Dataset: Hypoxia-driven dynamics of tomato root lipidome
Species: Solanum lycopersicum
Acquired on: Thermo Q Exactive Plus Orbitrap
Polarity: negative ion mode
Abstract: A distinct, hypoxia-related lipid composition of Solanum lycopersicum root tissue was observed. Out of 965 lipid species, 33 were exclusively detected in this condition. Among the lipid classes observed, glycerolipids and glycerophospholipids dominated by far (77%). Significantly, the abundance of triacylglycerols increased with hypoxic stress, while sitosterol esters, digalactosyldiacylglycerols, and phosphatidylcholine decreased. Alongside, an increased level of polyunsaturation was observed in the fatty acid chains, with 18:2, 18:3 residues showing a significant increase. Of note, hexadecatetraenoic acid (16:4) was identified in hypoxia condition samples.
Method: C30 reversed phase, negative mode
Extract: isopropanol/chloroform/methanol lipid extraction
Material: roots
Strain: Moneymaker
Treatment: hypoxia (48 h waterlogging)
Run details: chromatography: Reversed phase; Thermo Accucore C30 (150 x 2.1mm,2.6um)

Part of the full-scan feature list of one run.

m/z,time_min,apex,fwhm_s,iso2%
113.022,20.68,1.5e5,3,-
113.925,20.69,3.6e5,14,-
134.893,20.69,2.7e5,10,-
680.618,20.69,1.5e5,8,-
743.616,20.69,9.1e4,10,14
716.597,20.69,8.0e4,7,-
826.551,20.69,6.8e4,8,29
158.990,20.70,9.1e4,14,-
116.920,20.71,5.3e5,5,-
113.023,20.71,1.8e5,3,-
681.621,20.72,6.7e4,7,-
103.039,20.74,1.1e5,64,-
112.945,20.75,1.8e5,6,-
112.980,20.76,1.6e5,12,-
112.980,20.79,1.7e5,6,-
113.023,20.82,2.0e5,6,-
900.670,20.83,5.2e5,9,18
112.946,20.83,1.8e5,3,-
112.980,20.83,1.7e5,4,-
113.024,20.83,1.4e5,2,-
117.935,20.84,3.6e5,11,-
885.687,20.84,8.5e4,10,-
113.022,20.87,1.8e5,2,-
112.945,20.87,1.5e5,5,-
113.024,20.88,1.6e5,3,-
884.685,20.88,1.4e5,10,-
881.651,20.89,4.7e5,10,18
146.922,20.89,1.3e5,26,-
158.990,20.92,7.3e4,6,-
843.636,20.96,1.0e5,9,-
228.905,20.96,9.9e4,32,-
146.922,20.97,1.1e5,3,-
113.022,20.99,1.4e5,2,-
146.922,21.00,1.2e5,23,-
855.635,21.01,1.9e5,8,20
812.617,21.04,3.0e5,9,14
766.618,21.05,6.5e4,8,-
698.631,21.06,1.0e5,9,-
117.935,21.07,4.3e5,6,-
112.980,21.07,1.6e5,13,-
112.947,21.07,7.0e4,5,-
113.023,21.10,2.1e5,10,-
103.039,21.11,1.1e5,22,-
158.990,21.11,9.5e4,16,-
112.980,21.12,1.7e5,15,-
113.022,21.12,1.1e5,3,-
573.516,21.15,6.3e4,11,-
146.926,21.15,6.2e4,17,-
710.631,21.16,9.5e4,8,14
294.950,21.16,9.2e4,21,-
213.910,21.16,1.5e5,21,-
778.618,21.16,1.1e5,9,17
136.890,21.16,7.4e4,16,-
100.924,21.17,1.7e5,23,-
257.908,21.17,6.2e4,17,-
258.901,21.18,2.7e5,14,-
572.513,21.18,2.6e5,11,-
113.925,21.19,3.2e5,13,-
134.893,21.19,2.4e5,15,-
336.855,21.19,7.8e4,13,-
220.877,21.21,1.8e5,17,-
145.926,21.21,6.5e4,17,-
160.917,21.22,1.7e5,20,-
200.858,21.22,1.1e5,14,-
190.887,21.22,7.5e4,19,-
160.892,21.22,7.1e4,10,-
118.923,21.23,2.4e5,16,-
117.918,21.23,1.9e5,11,-
271.016,21.23,1.6e5,19,-
216.879,21.23,1.5e5,17,-
224.880,21.23,1.1e5,15,-
218.877,21.23,9.0e4,17,-
162.892,21.23,8.6e4,19,-
222.878,21.24,2.8e5,16,-
112.945,21.24,1.8e5,20,-
219.878,21.24,1.7e5,15,68
146.921,21.24,1.2e5,15,-
156.894,21.24,6.3e4,16,-
117.935,21.24,5.6e5,13,-
142.928,21.24,2.9e5,12,-
342.855,21.24,6.2e4,14,-
248.960,21.27,2.6e5,23,-
112.980,21.27,1.9e5,13,-
197.962,21.27,1.1e5,21,-
888.670,21.28,1.2e5,8,16
158.990,21.30,9.5e4,6,-
116.919,21.31,4.5e5,3,-
843.636,21.35,2.6e5,10,18
113.024,21.37,8.5e4,3,-
112.980,21.39,1.2e5,7,-
740.641,21.40,2.5e5,10,-
976.737,21.40,1.5e5,10,20
158.990,21.40,7.4e4,4,-
113.023,21.41,1.8e5,4,-
741.645,21.42,1.3e5,9,-
158.990,21.43,9.3e4,4,-
808.629,21.46,2.4e5,7,12
854.619,21.46,1.2e5,9,26
698.631,21.46,8.6e4,8,-
766.618,21.46,6.8e4,8,-
